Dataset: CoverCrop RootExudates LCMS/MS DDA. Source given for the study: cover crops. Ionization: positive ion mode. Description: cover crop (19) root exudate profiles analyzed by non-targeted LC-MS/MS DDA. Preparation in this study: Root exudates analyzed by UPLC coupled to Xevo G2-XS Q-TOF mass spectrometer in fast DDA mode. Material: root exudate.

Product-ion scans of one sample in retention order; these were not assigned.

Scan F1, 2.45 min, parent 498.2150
  70.0664 ... 0.141
  173.1476 ... 0.144
  206.1175 ... 0.532
  206.1264 ... 0.336
  207.1330 ... 0.186
  215.1582 ... 0.168
  218.1621 ... 0.156
  234.1549 ... 0.189
  246.1518 ... 0.147
  276.1570 ... 1.000

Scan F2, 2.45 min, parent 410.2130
  112.1141 ... 0.142
  118.0844 ... 0.314
  118.0907 ... 0.145
  120.0895 ... 0.165
  147.0445 ... 0.558
  147.0579 ... 0.215
  147.1213 ... 0.151
  216.1044 ... 0.190
  275.1490 ... 0.423
  293.1592 ... 1.000

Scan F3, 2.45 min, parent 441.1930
  85.0348 ... 0.184
  108.0645 ... 0.172
  115.0922 ... 0.180
  137.0701 ... 0.328
  197.0891 ... 1.000
  198.0977 ... 0.254
  200.0359 ... 0.180
  243.1092 ... 0.197
  407.1693 ... 0.168
  441.1904 ... 0.172

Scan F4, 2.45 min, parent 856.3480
  163.0631 ... 0.030
  355.1716 ... 0.068
  365.1146 ... 0.039
  569.6694 ... 0.031
  671.1565 ... 0.068
  712.8494 ... 0.031
  768.2048 ... 0.031
  820.3263 ... 0.032
  838.3424 ... 0.085
  856.3541 ... 1.000

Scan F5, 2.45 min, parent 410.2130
  118.0867 ... 0.517
  147.0455 ... 0.368
  178.0902 ... 0.174
  225.0898 ... 0.155
  245.1585 ... 0.141
  269.0609 ... 0.179
  275.1497 ... 0.147
  276.1429 ... 0.337
  293.1634 ... 1.000
  294.1628 ... 0.407

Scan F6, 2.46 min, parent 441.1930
  179.0962 ... 0.061
  197.0953 ... 1.000
  198.0741 ... 0.102
  214.0863 ... 0.063
  226.1430 ... 0.071
  268.1388 ... 0.077
  315.1863 ... 0.118
  383.0118 ... 0.081
  424.1566 ... 0.092
  424.2129 ... 0.066

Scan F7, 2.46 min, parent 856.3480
  100.1125 ... 0.029
  175.0622 ... 0.035
  445.1759 ... 0.030
  540.0717 ... 0.029
  657.6751 ... 0.030
  687.1844 ... 0.034
  833.7833 ... 0.038
  838.3370 ... 0.049
  839.3676 ... 0.031
  856.3416 ... 1.000

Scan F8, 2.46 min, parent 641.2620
  138.0528 ... 0.514
  168.0626 ... 0.687
  186.0770 ... 0.302
  276.1389 ... 0.362
  276.1478 ... 1.000
  366.1483 ... 0.364
  366.1689 ... 0.374
  480.2214 ... 0.283
  527.9888 ... 0.302
  623.2779 ... 0.278

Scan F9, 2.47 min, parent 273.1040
  110.0706 ... 0.324
  119.0486 ... 0.320
  119.0547 ... 0.277
  126.0946 ... 0.300
  127.0974 ... 1.000
  128.1062 ... 0.227
  147.0451 ... 0.855
  213.1040 ... 0.394
  255.1219 ... 0.263
  256.1629 ... 0.154

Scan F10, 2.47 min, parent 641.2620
  138.0567 ... 1.000
  168.0678 ... 0.649
  204.0876 ... 0.720
  258.1323 ... 0.511
  276.1506 ... 0.876
  366.1421 ... 0.441
  461.2106 ... 0.258
  479.2279 ... 0.437
  623.2795 ... 0.652
  624.2706 ... 0.185

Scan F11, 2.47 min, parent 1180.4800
  307.0933 ... 0.795
  614.3339 ... 0.641
  806.0539 ... 0.589
  865.9851 ... 0.871
  927.1817 ... 0.846
  934.2209 ... 0.564
  1026.7236 ... 0.589
  1051.2411 ... 0.871
  1143.2930 ... 1.000
  1162.3812 ... 0.667

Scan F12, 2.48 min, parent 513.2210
  139.0851 ... 0.164
  174.0813 ... 0.266
  251.1073 ... 0.243
  269.1107 ... 1.000
  269.1205 ... 0.751
  270.1115 ... 0.287
  270.1332 ... 0.282
  288.0177 ... 0.157
  296.1236 ... 0.212
  389.7654 ... 0.234

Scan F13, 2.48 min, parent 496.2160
  132.1031 ... 0.109
  213.1585 ... 0.096
  214.1444 ... 1.000
  215.1554 ... 0.172
  232.1479 ... 0.111
  232.1645 ... 0.206
  233.1677 ... 0.082
  346.1829 ... 0.230
  364.1964 ... 0.180
  478.2357 ... 0.734

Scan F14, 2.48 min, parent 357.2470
  94.0683 ... 0.152
  100.1107 ... 0.412
  114.0921 ... 1.000
  128.0712 ... 0.194
  131.1178 ... 0.149
  172.1337 ... 0.408
  213.1971 ... 0.254
  224.1329 ... 0.235
  227.1782 ... 0.224
  340.2607 ... 0.279

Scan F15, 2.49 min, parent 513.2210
  210.0993 ... 0.057
  224.0896 ... 0.043
  251.1087 ... 0.177
  269.1147 ... 1.000
  270.1063 ... 0.056
  270.1183 ... 0.140
  280.0583 ... 0.064
  309.1229 ... 0.070
  378.1241 ... 0.046
  465.7261 ... 0.064

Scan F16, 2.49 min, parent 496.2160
  115.0419 ... 0.114
  196.1469 ... 0.110
  214.1451 ... 1.000
  232.1513 ... 0.320
  309.1576 ... 0.117
  346.1888 ... 0.193
  433.1427 ... 0.106
  454.9437 ... 0.143
  478.2290 ... 0.491
  496.2172 ... 0.213

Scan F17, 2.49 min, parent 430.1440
  130.0903 ... 0.213
  226.1413 ... 0.288
  242.0770 ... 0.221
  300.1431 ... 1.000
  300.1657 ... 0.253
  312.0891 ... 0.230
  323.1565 ... 0.328
  384.1527 ... 0.440
  384.1650 ... 0.810
  413.1963 ... 0.718

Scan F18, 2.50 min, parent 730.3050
  169.0600 ... 0.101
  226.1499 ... 0.219
  244.1546 ... 0.208
  262.1626 ... 0.084
  289.1010 ... 0.116
  404.1945 ... 0.520
  712.2852 ... 0.163
  712.3122 ... 0.600
  713.3026 ... 0.108
  730.3157 ... 1.000

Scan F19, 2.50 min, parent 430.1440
  126.0676 ... 0.647
  154.1311 ... 1.000
  280.0942 ... 0.624
  300.1353 ... 0.847
  300.1495 ... 0.565
  321.1201 ... 0.553
  323.1508 ... 0.683
  333.1257 ... 0.612
  384.1594 ... 0.647
  413.2011 ... 0.987

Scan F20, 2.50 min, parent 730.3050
  262.1703 ... 0.489
  263.1758 ... 0.734
  388.1940 ... 0.457
  404.1932 ... 0.878
  404.2103 ... 0.828
  478.3316 ... 0.596
  627.3022 ... 0.489
  641.2170 ... 0.447
  712.3223 ... 1.000
  730.2946 ... 0.895

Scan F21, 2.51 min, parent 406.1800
  96.0459 ... 0.076
  178.1236 ... 1.000
  179.1264 ... 0.084
  208.1302 ... 0.048
  226.1415 ... 0.090
  226.1540 ... 0.040
  244.1550 ... 0.226
  370.1839 ... 0.054
  388.1987 ... 0.287
  389.2040 ... 0.035

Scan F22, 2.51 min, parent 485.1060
  154.0467 ... 0.435
  212.1526 ... 0.443
  250.0399 ... 1.000
  280.1757 ... 0.313
  317.0819 ... 0.356
  331.0389 ... 0.504
  422.1877 ... 0.322
  440.1563 ... 0.339
  468.2043 ... 0.413
  468.3540 ... 0.330

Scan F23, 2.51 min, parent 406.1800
  96.0459 ... 0.064
  112.1153 ... 0.030
  178.1238 ... 1.000
  179.1245 ... 0.089
  226.1457 ... 0.118
  244.1531 ... 0.152
  244.1703 ... 0.028
  245.1637 ... 0.023
  388.1980 ... 0.240
  389.2035 ... 0.034

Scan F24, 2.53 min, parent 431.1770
  215.1134 ... 0.165
  272.0271 ... 0.165
  275.1066 ... 0.084
  285.0838 ... 0.103
  323.1638 ... 1.000
  324.1611 ... 0.204
  330.0647 ... 0.092
  376.2096 ... 0.123
  413.1948 ... 0.143
  431.1788 ... 0.127

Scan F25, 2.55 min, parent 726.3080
  245.1424 ... 0.028
  398.0149 ... 0.029
  402.1839 ... 0.033
  430.6887 ... 0.055
  471.0489 ... 0.036
  564.2925 ... 0.031
  627.2112 ... 0.030
  691.3250 ... 0.030
  708.3204 ... 0.049
  726.3165 ... 1.000

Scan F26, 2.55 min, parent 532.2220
  172.1378 ... 0.404
  252.0880 ... 0.252
  355.9669 ... 0.339
  402.2223 ... 0.316
  496.2203 ... 0.269
  514.2100 ... 0.279
  514.2319 ... 1.000
  515.2326 ... 0.357
  515.2532 ... 0.829
  517.1216 ... 0.275

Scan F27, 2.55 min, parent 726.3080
  188.0977 ... 0.594
  214.1104 ... 0.563
  244.1549 ... 0.625
  277.0954 ... 0.547
  326.1446 ... 0.766
  394.0812 ... 0.781
  556.2169 ... 0.469
  570.1227 ... 0.516
  708.3121 ... 0.469
  712.4384 ... 1.000

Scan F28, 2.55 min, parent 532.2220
  115.0908 ... 0.145
  245.0848 ... 0.114
  270.1071 ... 0.187
  309.0224 ... 0.114
  347.1021 ... 0.100
  352.1708 ... 0.156
  388.2155 ... 0.104
  454.0533 ... 0.138
  514.2299 ... 1.000
  515.2431 ... 0.138

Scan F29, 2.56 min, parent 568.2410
  178.1309 ... 0.346
  190.1251 ... 0.181
  242.1408 ... 1.000
  244.1556 ... 0.774
  388.1871 ... 0.216
  404.1934 ... 0.828
  404.2094 ... 0.334
  405.1947 ... 0.361
  550.2419 ... 0.909
  551.2601 ... 0.263

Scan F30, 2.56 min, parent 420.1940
  100.1121 ... 0.140
  108.0815 ... 0.129
  159.0599 ... 0.124
  226.1409 ... 0.225
  228.0632 ... 0.154
  244.1530 ... 1.000
  245.1621 ... 0.129
  254.1225 ... 0.129
  363.1585 ... 0.197
  384.2119 ... 0.145

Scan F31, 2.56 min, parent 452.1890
  128.0935 ... 0.043
  144.0641 ... 0.043
  189.0914 ... 0.045
  209.0943 ... 0.058
  290.1591 ... 1.000
  291.1417 ... 0.038
  291.1597 ... 0.084
  300.0874 ... 0.043
  300.9922 ... 0.064
  434.2024 ... 0.070

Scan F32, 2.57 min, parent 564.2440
  178.1189 ... 0.124
  178.1371 ... 0.160
  315.0847 ... 0.115
  370.1817 ... 0.146
  370.1970 ... 0.114
  405.0963 ... 0.126
  546.2531 ... 1.000
  547.2220 ... 0.138
  547.2571 ... 0.142
  548.2480 ... 0.147

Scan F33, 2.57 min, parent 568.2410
  160.0745 ... 0.125
  178.1225 ... 0.147
  242.1408 ... 0.678
  244.1561 ... 0.593
  404.1908 ... 1.000
  514.2284 ... 0.116
  528.1475 ... 0.113
  550.2457 ... 0.994
  551.2427 ... 0.162
  551.2666 ... 0.148

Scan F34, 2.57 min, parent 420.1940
  112.1133 ... 0.349
  127.0386 ... 0.367
  178.1221 ... 1.000
  178.1319 ... 0.612
  190.1253 ... 0.369
  226.1511 ... 0.278
  244.1502 ... 0.417
  244.1618 ... 0.415
  244.1708 ... 0.369
  402.2249 ... 0.326

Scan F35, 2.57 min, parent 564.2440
  307.0083 ... 0.072
  310.1138 ... 0.113
  370.1814 ... 0.297
  387.1603 ... 0.088
  388.1916 ... 0.097
  528.2659 ... 0.195
  546.2535 ... 1.000
  546.2819 ... 0.263
  547.2552 ... 0.324
  548.2297 ... 0.081

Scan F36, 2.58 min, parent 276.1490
  83.0892 ... 0.193
  96.0448 ... 0.382
  108.0408 ... 0.181
  108.0478 ... 0.388
  144.0630 ... 0.164
  147.0437 ... 1.000
  240.1535 ... 0.298
  240.1654 ... 0.185
  258.1668 ... 0.368
  258.1779 ... 0.381

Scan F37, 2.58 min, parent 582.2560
  108.0816 ... 0.196
  178.1245 ... 1.000
  190.1215 ... 0.373
  208.1327 ... 0.361
  222.1490 ... 0.537
  402.2231 ... 0.188
  546.2523 ... 0.355
  547.2614 ... 0.187
  564.2673 ... 0.789
  565.2726 ... 0.413

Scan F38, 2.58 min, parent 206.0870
  80.0509 ... 0.242
  83.0863 ... 0.134
  96.0435 ... 0.133
  105.0717 ... 0.168
  106.0291 ... 0.130
  116.0608 ... 0.120
  124.0364 ... 0.859
  124.0461 ... 1.000
  160.1149 ... 0.273
  161.1208 ... 0.116

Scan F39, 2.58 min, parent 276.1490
  96.0449 ... 0.260
  108.0436 ... 0.388
  108.0507 ... 0.110
  117.0571 ... 0.127
  147.0460 ... 1.000
  167.0162 ... 0.100
  226.1505 ... 0.261
  240.1602 ... 0.175
  258.1644 ... 0.139
  258.1758 ... 0.189

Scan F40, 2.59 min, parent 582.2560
  127.0405 ... 0.185
  178.1210 ... 0.390
  190.1187 ... 0.273
  190.1296 ... 0.204
  208.1335 ... 0.315
  222.1512 ... 0.349
  226.1459 ... 0.190
  546.2532 ... 0.193
  564.2680 ... 1.000
  565.2578 ... 0.229

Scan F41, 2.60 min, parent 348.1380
  97.0293 ... 0.230
  126.0561 ... 1.000
  129.0967 ... 0.208
  144.0656 ... 0.297
  208.1343 ... 0.230
  286.1553 ... 0.271
  286.1762 ... 0.480
  312.1404 ... 0.304
  330.1506 ... 0.685
  331.1599 ... 0.193

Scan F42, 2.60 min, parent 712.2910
  178.1260 ... 0.455
  244.1447 ... 0.763
  262.1618 ... 0.519
  343.1266 ... 0.323
  406.2079 ... 0.921
  477.2037 ... 0.401
  588.7043 ... 0.488
  607.1779 ... 0.504
  694.2938 ... 1.000
  695.2805 ... 0.441

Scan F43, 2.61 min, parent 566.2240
  225.1467 ... 0.030
  226.1451 ... 0.035
  286.0927 ... 0.040
  386.1769 ... 0.038
  531.2285 ... 0.051
  548.2346 ... 1.000
  549.2335 ... 0.213
  549.2588 ... 0.048
  549.2799 ... 0.053
  566.2183 ... 0.067

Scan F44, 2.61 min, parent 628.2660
  214.1421 ... 0.556
  232.1524 ... 0.406
  248.0586 ... 0.153
  292.0409 ... 0.116
  406.2168 ... 0.119
  610.2416 ... 0.199
  610.2744 ... 1.000
  610.2972 ... 0.261
  611.2741 ... 0.443
  628.2635 ... 0.369

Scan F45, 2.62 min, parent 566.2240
  227.1497 ... 0.029
  348.0966 ... 0.043
  386.1847 ... 0.093
  435.2120 ... 0.042
  451.1584 ... 0.046
  530.2300 ... 0.062
  548.2354 ... 1.000
  549.2390 ... 0.229
  549.2596 ... 0.075
  566.2268 ... 0.063

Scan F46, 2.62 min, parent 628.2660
  214.1416 ... 0.217
  214.1534 ... 0.395
  232.1563 ... 0.425
  346.1910 ... 0.117
  364.1967 ... 0.152
  497.2385 ... 0.143
  552.2011 ... 0.090
  610.2679 ... 1.000
  611.2736 ... 0.273
  628.2632 ... 0.189

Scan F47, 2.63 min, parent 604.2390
  284.0504 ... 0.061
  361.1150 ... 0.197
  421.1359 ... 0.072
  463.1413 ... 1.000
  463.1588 ... 0.191
  464.1513 ... 0.126
  485.1610 ... 0.066
  514.2289 ... 0.069
  586.2271 ... 0.084
  587.2401 ... 0.082

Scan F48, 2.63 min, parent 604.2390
  254.9412 ... 0.077
  292.1041 ... 0.039
  361.1134 ... 0.178
  399.1535 ... 0.075
  442.0398 ... 0.039
  450.6645 ... 0.038
  463.1410 ... 1.000
  463.1591 ... 0.236
  464.1417 ... 0.102
  587.3173 ... 0.043

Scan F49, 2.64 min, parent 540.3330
  100.0791 ... 0.116
  100.0867 ... 0.150
  148.1132 ... 0.420
  148.1217 ... 0.116
  171.1479 ... 0.336
  251.1056 ... 0.123
  439.1643 ... 0.213
  481.2855 ... 1.000
  482.2889 ... 0.274
  482.3066 ... 0.254

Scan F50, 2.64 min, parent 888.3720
  126.0645 ... 0.068
  178.1252 ... 0.040
  441.2693 ... 0.076
  477.4974 ... 0.048
  548.0425 ... 0.033
  578.9700 ... 0.070
  641.2413 ... 0.038
  694.1304 ... 0.039
  870.3691 ... 0.121
  888.3649 ... 1.000

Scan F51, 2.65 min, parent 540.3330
  131.1314 ... 0.245
  148.1119 ... 0.389
  241.1271 ... 0.287
  325.1905 ... 0.458
  418.7148 ... 0.268
  481.2652 ... 0.354
  481.2816 ... 1.000
  481.2967 ... 0.497
  482.2837 ... 0.719
  523.2123 ... 0.241

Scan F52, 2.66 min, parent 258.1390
  81.0339 ... 0.127
  83.0858 ... 0.122
  96.0404 ... 0.133
  96.0470 ... 0.249
  108.0457 ... 1.000
  110.0566 ... 0.107
  112.1150 ... 0.145
  114.0943 ... 0.137
  140.0705 ... 0.216
  222.1493 ... 0.125

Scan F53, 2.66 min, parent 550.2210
  199.0781 ... 0.894
  233.0486 ... 1.000
  244.1530 ... 0.728
  274.0949 ... 0.927
  299.1638 ... 0.629
  388.1961 ... 0.712
  405.0920 ... 0.612
  532.2505 ... 0.662
  534.2766 ... 0.662
  550.2150 ... 0.629

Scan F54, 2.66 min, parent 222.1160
  121.0900 ... 0.274
  122.0283 ... 0.211
  122.1020 ... 0.165
  146.0954 ... 0.222
  160.1110 ... 0.194
  160.1205 ... 0.207
  162.1266 ... 1.000
  162.1340 ... 0.686
  163.1353 ... 0.413
  204.1432 ... 0.219

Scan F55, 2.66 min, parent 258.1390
  81.0348 ... 0.229
  83.0900 ... 0.091
  96.0432 ... 0.080
  97.0332 ... 0.076
  99.0448 ... 0.094
  100.0389 ... 0.100
  108.0444 ... 1.000
  140.0724 ... 0.093
  226.1444 ... 0.078
  240.1595 ... 0.279

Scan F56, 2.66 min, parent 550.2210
  209.0504 ... 0.743
  243.1521 ... 0.604
  244.1681 ... 0.569
  266.1000 ... 0.720
  370.1709 ... 0.546
  388.2142 ... 0.557
  397.1692 ... 0.476
  532.2354 ... 1.000
  532.2593 ... 0.476
  533.2410 ... 0.523

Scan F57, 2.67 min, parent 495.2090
  141.0732 ... 0.177
  145.0712 ... 0.204
  214.0148 ... 0.157
  215.1558 ... 0.304
  315.1729 ... 1.000
  449.2258 ... 0.167
  477.2047 ... 0.329
  477.2296 ... 0.736
  478.2300 ... 0.347
  495.2154 ... 0.161

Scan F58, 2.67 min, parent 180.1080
  98.9643 ... 0.254
  107.0703 ... 0.306
  120.0823 ... 0.774
  147.1025 ... 0.315
  150.0987 ... 0.293
  162.1280 ... 1.000
  163.1329 ... 0.220
  164.1065 ... 0.964
  164.1162 ... 0.374
  165.1156 ... 0.727

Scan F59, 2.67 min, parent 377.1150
  139.1356 ... 0.312
  203.0382 ... 0.319
  210.1470 ... 0.417
  228.1635 ... 1.000
  239.0861 ... 0.292
  250.0173 ... 0.285
  253.0509 ... 0.305
  279.1109 ... 0.278
  303.1540 ... 0.375
  318.0681 ... 0.347

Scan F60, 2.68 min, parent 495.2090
  81.0700 ... 0.079
  97.0254 ... 0.058
  160.0523 ... 0.061
  260.1484 ... 0.055
  306.0623 ... 0.055
  315.1667 ... 0.330
  423.1173 ... 0.050
  477.1651 ... 0.068
  477.2233 ... 1.000
  478.2387 ... 0.245

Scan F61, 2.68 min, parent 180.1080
  120.0807 ... 0.543
  121.0891 ... 0.271
  139.0696 ... 0.258
  147.1092 ... 0.474
  150.1001 ... 0.584
  162.1199 ... 0.207
  162.1354 ... 0.498
  164.1028 ... 0.255
  164.1120 ... 1.000
  165.1160 ... 0.396

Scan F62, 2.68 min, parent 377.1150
  73.0360 ... 0.595
  84.0476 ... 0.537
  110.0659 ... 0.432
  159.0463 ... 0.710
  167.0390 ... 0.451
  214.1416 ... 0.547
  215.0907 ... 0.931
  228.1651 ... 1.000
  290.1264 ... 0.537
  360.2112 ... 0.422

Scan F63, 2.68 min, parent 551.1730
  179.1378 ... 0.411
  204.0815 ... 0.753
  291.1709 ... 0.397
  301.0982 ... 0.479
  351.0964 ... 0.493
  357.1486 ... 0.438
  450.1586 ... 1.000
  521.6703 ... 0.438
  521.7448 ... 0.822
  533.1891 ... 0.658

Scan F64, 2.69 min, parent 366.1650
  86.1077 ... 0.679
  175.0433 ... 0.459
  204.0063 ... 0.401
  235.0629 ... 0.620
  236.0632 ... 0.452
  263.1394 ... 0.453
  284.1147 ... 1.000
  321.1922 ... 0.416
  331.1656 ... 0.408
  348.1890 ... 0.533

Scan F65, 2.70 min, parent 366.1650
  123.0615 ... 0.648
  153.1053 ... 0.873
  175.0490 ... 0.704
  181.1132 ... 0.915
  195.0836 ... 0.718
  219.0352 ... 1.000
  233.1378 ... 0.760
  235.0608 ... 0.634
  348.1972 ... 0.859
  349.2032 ... 0.929

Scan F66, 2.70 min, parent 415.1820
  111.0630 ... 0.079
  153.0685 ... 0.076
  193.1344 ... 0.637
  235.1432 ... 0.242
  235.1518 ... 0.133
  253.1496 ... 0.337
  253.1588 ... 1.000
  254.1578 ... 0.160
  262.0739 ... 0.092
  356.1362 ... 0.104

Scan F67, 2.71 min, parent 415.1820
  193.1308 ... 0.204
  214.0252 ... 0.052
  235.1436 ... 0.269
  235.1574 ... 0.049
  253.1552 ... 1.000
  254.1573 ... 0.107
  254.1661 ... 0.056
  270.1400 ... 0.050
  355.1844 ... 0.050
  355.1974 ... 0.071

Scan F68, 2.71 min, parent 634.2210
  129.1246 ... 0.629
  147.1210 ... 0.438
  147.1275 ... 0.895
  209.1225 ... 0.309
  313.1533 ... 0.381
  336.1493 ... 0.443
  455.1599 ... 0.309
  472.1869 ... 1.000
  611.7337 ... 0.320
  617.2003 ... 0.320

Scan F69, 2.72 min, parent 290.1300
  96.0447 ... 0.330
  111.0444 ... 0.918
  128.0708 ... 0.634
  172.0606 ... 1.000
  173.0648 ... 0.052
  190.0703 ... 0.064
  254.1397 ... 0.426
  255.1422 ... 0.040
  272.1505 ... 0.882
  273.1545 ... 0.087

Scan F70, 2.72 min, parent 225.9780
  77.0361 ... 0.031
  77.0405 ... 0.094
  79.0547 ... 0.446
  81.0705 ... 1.000
  96.0477 ... 0.029
  114.0922 ... 0.054
  126.0576 ... 0.043
  163.0079 ... 0.044
  208.9821 ... 0.035
  208.9997 ... 0.048

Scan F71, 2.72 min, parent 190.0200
  89.0382 ... 0.216
  116.0474 ... 0.254
  116.0547 ... 0.359
  117.0588 ... 0.060
  128.0501 ... 0.141
  129.0549 ... 0.043
  133.0327 ... 0.088
  144.0450 ... 1.000
  145.0419 ... 0.059
  145.0562 ... 0.154

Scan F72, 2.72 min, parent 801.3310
  127.0400 ... 0.040
  262.1101 ... 0.034
  329.0890 ... 0.034
  478.7153 ... 0.039
  551.4025 ... 0.034
  574.1176 ... 0.057
  651.2585 ... 0.039
  729.1111 ... 0.039
  784.3281 ... 0.127
  801.3269 ... 1.000

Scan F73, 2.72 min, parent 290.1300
  96.0451 ... 0.327
  111.0447 ... 0.933
  126.0556 ... 0.053
  128.0709 ... 0.785
  172.0604 ... 1.000
  173.0648 ... 0.043
  190.0709 ... 0.059
  254.1389 ... 0.428
  272.1504 ... 0.903
  273.1544 ... 0.103

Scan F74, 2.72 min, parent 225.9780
  79.0538 ... 0.502
  79.0595 ... 0.175
  81.0702 ... 1.000
  81.0766 ... 0.359
  96.0823 ... 0.069
  126.0566 ... 0.090
  144.0644 ... 0.146
  144.0733 ... 0.073
  166.9602 ... 0.076
  208.9835 ... 0.117

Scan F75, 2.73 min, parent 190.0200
  77.0390 ... 0.058
  89.0420 ... 0.133
  116.0484 ... 0.186
  116.0581 ... 0.304
  121.9773 ... 0.058
  128.0493 ... 0.079
  144.0444 ... 1.000
  144.0535 ... 0.249
  145.0272 ... 0.055
  145.0468 ... 0.085

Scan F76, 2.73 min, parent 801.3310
  97.0290 ... 0.025
  217.0796 ... 0.028
  340.1885 ... 0.031
  345.1829 ... 0.030
  367.1778 ... 0.031
  496.7089 ... 0.058
  597.9976 ... 0.061
  783.3269 ... 0.106
  784.3173 ... 0.035
  801.3264 ... 1.000

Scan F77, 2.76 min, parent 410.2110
  141.0029 ... 0.519
  142.9944 ... 0.506
  148.0891 ... 0.569
  175.0820 ... 0.857
  186.9878 ... 0.493
  201.0418 ... 0.505
  235.0662 ... 1.000
  238.1279 ... 0.493
  282.1861 ... 0.658
  321.1598 ... 0.595

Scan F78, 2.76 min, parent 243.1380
  83.0888 ... 0.078
  97.0392 ... 0.077
  112.1149 ... 0.127
  125.0706 ... 0.073
  126.0685 ... 0.088
  139.0734 ... 1.000
  139.0845 ... 0.132
  143.0810 ... 0.093
  144.1026 ... 0.079
  154.0628 ... 0.078

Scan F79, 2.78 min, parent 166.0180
  84.9586 ... 1.000
  84.9656 ... 0.303
  93.0337 ... 0.124
  94.0578 ... 0.076
  96.0414 ... 0.079
  106.0623 ... 0.087
  120.0483 ... 0.181
  121.0323 ... 0.096
  139.0602 ... 0.118
  150.0578 ... 0.079

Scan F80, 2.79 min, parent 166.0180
  65.0447 ... 0.044
  84.9289 ... 0.041
  84.9597 ... 1.000
  84.9660 ... 0.294
  93.0625 ... 0.049
  93.0702 ... 0.043
  120.0456 ... 0.109
  120.0803 ... 0.056
  133.0894 ... 0.041
  152.0611 ... 0.071

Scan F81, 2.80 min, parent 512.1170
  121.0267 ... 0.126
  171.0910 ... 0.123
  228.9458 ... 0.154
  329.0877 ... 0.110
  334.1807 ... 0.141
  347.0983 ... 1.000
  350.0627 ... 0.139
  350.1929 ... 0.160
  364.0240 ... 0.107
  365.1044 ... 0.473

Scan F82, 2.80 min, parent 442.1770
  81.0354 ... 0.191
  166.0919 ... 0.211
  198.0765 ... 1.000
  277.1012 ... 0.621
  282.1408 ... 0.270
  343.0578 ... 0.211
  389.2407 ... 0.246
  407.2181 ... 0.193
  407.2598 ... 0.266
  425.3146 ... 0.332

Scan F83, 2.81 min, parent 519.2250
  112.1164 ... 0.720
  150.0613 ... 0.662
  299.0575 ... 0.985
  357.1924 ... 0.720
  407.1969 ... 0.867
  435.3017 ... 0.647
  435.3167 ... 0.706
  436.3047 ... 0.647
  466.3211 ... 0.721
  476.1206 ... 1.000

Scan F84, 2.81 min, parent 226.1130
  98.9648 ... 0.049
  108.0503 ... 0.070
  111.0963 ... 0.049
  126.0572 ... 0.454
  127.0612 ... 0.061
  130.0068 ... 0.071
  142.0760 ... 0.052
  144.0671 ... 1.000
  145.0730 ... 0.105
  208.0350 ... 0.050

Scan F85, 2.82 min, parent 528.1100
  169.0543 ... 0.283
  246.0320 ... 0.203
  347.0891 ... 0.374
  347.0995 ... 1.000
  365.0968 ... 0.224
  365.1119 ... 0.401
  393.1035 ... 0.381
  465.1527 ... 0.203
  475.2703 ... 0.236
  528.1083 ... 0.327

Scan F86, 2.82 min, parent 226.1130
  86.0256 ... 0.076
  86.0332 ... 0.045
  93.9863 ... 0.046
  96.0821 ... 0.062
  108.0425 ... 0.051
  126.0562 ... 0.858
  132.0529 ... 0.063
  136.0392 ... 0.065
  144.0664 ... 1.000
  156.0818 ... 0.053

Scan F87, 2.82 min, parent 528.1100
  162.0823 ... 0.307
  336.1272 ... 0.584
  347.0916 ... 0.826
  348.1162 ... 0.649
  365.1036 ... 1.000
  365.1180 ... 0.341
  393.1060 ... 0.466
  399.7237 ... 0.265
  430.2087 ... 0.254
  505.1877 ... 0.354

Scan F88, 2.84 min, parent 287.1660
  110.0604 ... 0.190
  110.0689 ... 0.351
  126.0564 ... 0.148
  128.0731 ... 1.000
  129.0685 ... 0.248
  140.1483 ... 0.183
  154.0974 ... 0.148
  192.1397 ... 0.743
  192.1524 ... 0.472
  230.1264 ... 0.164

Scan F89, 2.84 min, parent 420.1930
  100.1169 ... 0.115
  108.0840 ... 0.182
  127.0380 ... 0.448
  127.0476 ... 0.118
  178.1241 ... 1.000
  222.1489 ... 0.301
  226.1431 ... 0.260
  244.1610 ... 0.161
  402.2122 ... 0.521
  403.2116 ... 0.189

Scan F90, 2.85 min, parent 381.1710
  111.0102 ... 0.185
  129.1018 ... 0.203
  139.0795 ... 0.270
  177.0569 ... 0.661
  204.9822 ... 0.192
  223.0960 ... 0.359
  235.7534 ... 0.246
  251.0899 ... 1.000
  300.0780 ... 0.249
  321.1586 ... 0.288

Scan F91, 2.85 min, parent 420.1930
  127.0389 ... 0.257
  161.0986 ... 0.243
  176.0800 ... 0.217
  178.1200 ... 1.000
  222.1472 ... 0.229
  226.1392 ... 0.344
  226.1495 ... 0.226
  240.1581 ... 0.233
  244.1519 ... 0.258
  402.2150 ... 0.806

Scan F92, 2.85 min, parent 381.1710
  111.0706 ... 0.208
  177.0562 ... 0.624
  205.9854 ... 0.223
  206.1141 ... 0.658
  219.0663 ... 0.327
  251.0942 ... 1.000
  271.0693 ... 0.294
  364.0906 ... 0.219
  364.1886 ... 0.335
  364.2304 ... 0.398

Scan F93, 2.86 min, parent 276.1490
  81.0343 ... 0.107
  83.0871 ... 0.096
  97.0278 ... 0.053
  108.0445 ... 1.000
  140.0688 ... 0.140
  140.0769 ... 0.074
  147.0475 ... 0.097
  222.1494 ... 0.158
  240.1596 ... 0.645
  258.1716 ... 0.288

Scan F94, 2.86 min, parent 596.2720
  178.1260 ... 0.309
  222.1529 ... 1.000
  240.1575 ... 0.251
  323.1605 ... 0.203
  339.1419 ... 0.198
  402.2129 ... 0.269
  416.2399 ... 0.406
  462.0351 ... 0.217
  508.2105 ... 0.217
  578.2724 ... 0.262

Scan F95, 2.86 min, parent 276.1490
  81.0385 ... 0.112
  97.0290 ... 0.081
  108.0450 ... 1.000
  109.0464 ... 0.077
  140.0712 ... 0.228
  147.0469 ... 0.206
  158.0863 ... 0.075
  222.1495 ... 0.139
  240.1604 ... 0.496
  258.1701 ... 0.167

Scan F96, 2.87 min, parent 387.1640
  107.0496 ... 0.308
  119.0525 ... 0.103
  121.0651 ... 0.247
  136.0751 ... 0.211
  147.0447 ... 0.182
  162.0561 ... 1.000
  208.0604 ... 0.240
  222.0804 ... 0.417
  237.0937 ... 0.136
  300.1242 ... 0.093

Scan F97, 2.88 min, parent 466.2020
  140.0694 ... 0.124
  160.0801 ... 0.155
  222.1497 ... 0.569
  240.1597 ... 0.362
  258.1686 ... 1.000
  259.1724 ... 0.146
  430.2015 ... 0.246
  448.2109 ... 0.182
  448.2257 ... 0.243
  466.1989 ... 0.543

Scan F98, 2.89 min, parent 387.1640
  107.0494 ... 0.240
  121.0637 ... 0.291
  136.0762 ... 0.229
  147.0432 ... 0.156
  162.0559 ... 1.000
  208.0626 ... 0.304
  222.0735 ... 0.319
  222.0840 ... 0.205
  286.1136 ... 0.198
  300.1255 ... 0.163

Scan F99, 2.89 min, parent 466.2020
  108.0434 ... 0.260
  108.0478 ... 0.520
  140.0771 ... 0.302
  222.1482 ... 0.920
  222.1591 ... 0.474
  240.1638 ... 0.539
  258.1695 ... 1.000
  430.2109 ... 0.491
  448.2220 ... 0.295
  466.1999 ... 0.724

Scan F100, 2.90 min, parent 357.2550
  100.1141 ... 0.673
  114.0924 ... 0.913
  196.1679 ... 0.458
  209.1640 ... 0.235
  213.1969 ... 1.000
  230.2285 ... 0.228
  244.2015 ... 0.225
  322.2587 ... 0.241
  340.2571 ... 0.551
  340.2736 ... 0.429
